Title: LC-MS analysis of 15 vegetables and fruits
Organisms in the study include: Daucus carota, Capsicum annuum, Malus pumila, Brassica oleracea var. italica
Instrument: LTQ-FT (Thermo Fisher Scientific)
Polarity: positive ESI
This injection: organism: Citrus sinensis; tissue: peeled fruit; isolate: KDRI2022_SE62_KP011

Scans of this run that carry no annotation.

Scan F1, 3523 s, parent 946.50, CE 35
+++, > 30 %: 916.58, 918.59, 928.59 | ++, 5–30 %: 805.55, 888.51, 900.62, 917.83, 919.60, 929.61 | +, ≤ 5 %: 902.61

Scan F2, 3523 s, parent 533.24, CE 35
+++, > 30 %: 369.33, 411.25, 429.19, 455.29, 515.21 | ++, 5–30 %: 341.21, 353.33, 393.29, 413.32, 471.29

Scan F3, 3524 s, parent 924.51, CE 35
+++, > 30 %: 664.52, 896.50, 906.42 | ++, 5–30 %: 512.26, 646.50, 694.31, 712.47, 782.32, 807.26, 825.42

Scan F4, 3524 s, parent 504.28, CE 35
+++, > 30 %: 203.14, 221.02, 309.54, 443.76, 486.31, 487.26 | ++, 5–30 %: 310.52, 342.21, 444.37, 460.98

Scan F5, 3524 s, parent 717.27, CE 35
+++, > 30 %: 555.29, 657.39 | ++, 5–30 %: 613.38, 673.20 | +, ≤ 5 %: 495.26, 698.98

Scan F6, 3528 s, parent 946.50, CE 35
+++, > 30 %: 916.60, 918.59, 928.59 | ++, 5–30 %: 805.61, 888.56, 900.65, 917.79, 919.70, 929.60 | +, ≤ 5 %: 898.61

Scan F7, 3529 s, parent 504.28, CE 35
+++, > 30 %: 203.14, 205.27, 329.33, 374.65, 451.43, 460.82, 461.55, 486.10, 486.77 | ++, 5–30 %: 468.80

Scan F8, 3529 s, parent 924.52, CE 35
+++, > 30 %: 664.45, 906.50 | ++, 5–30 %: 512.34, 565.36, 646.48, 694.42, 712.36, 782.41, 825.48, 896.53

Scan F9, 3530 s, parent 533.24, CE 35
+++, > 30 %: 369.22, 411.26, 429.21, 515.36 | ++, 5–30 %: 367.30, 393.26, 413.31, 427.28, 455.24, 471.22

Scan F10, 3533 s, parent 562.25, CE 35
+++, > 30 %: 393.06, 410.81 | ++, 5–30 %: 329.17, 375.06, 499.34, 500.45, 501.28, 502.33 | +, ≤ 5 %: 410.17, 417.35

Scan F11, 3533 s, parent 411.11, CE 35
+++, > 30 %: 393.22 | ++, 5–30 %: 279.17, 317.27, 370.35, 392.35 | +, ≤ 5 %: 337.14, 352.49, 353.34, 365.15, 375.46

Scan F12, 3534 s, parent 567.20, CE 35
+++, > 30 %: 433.15, 523.27 | ++, 5–30 %: 389.18 | +, ≤ 5 %: 327.22, 329.21, 371.19, 461.31, 505.37
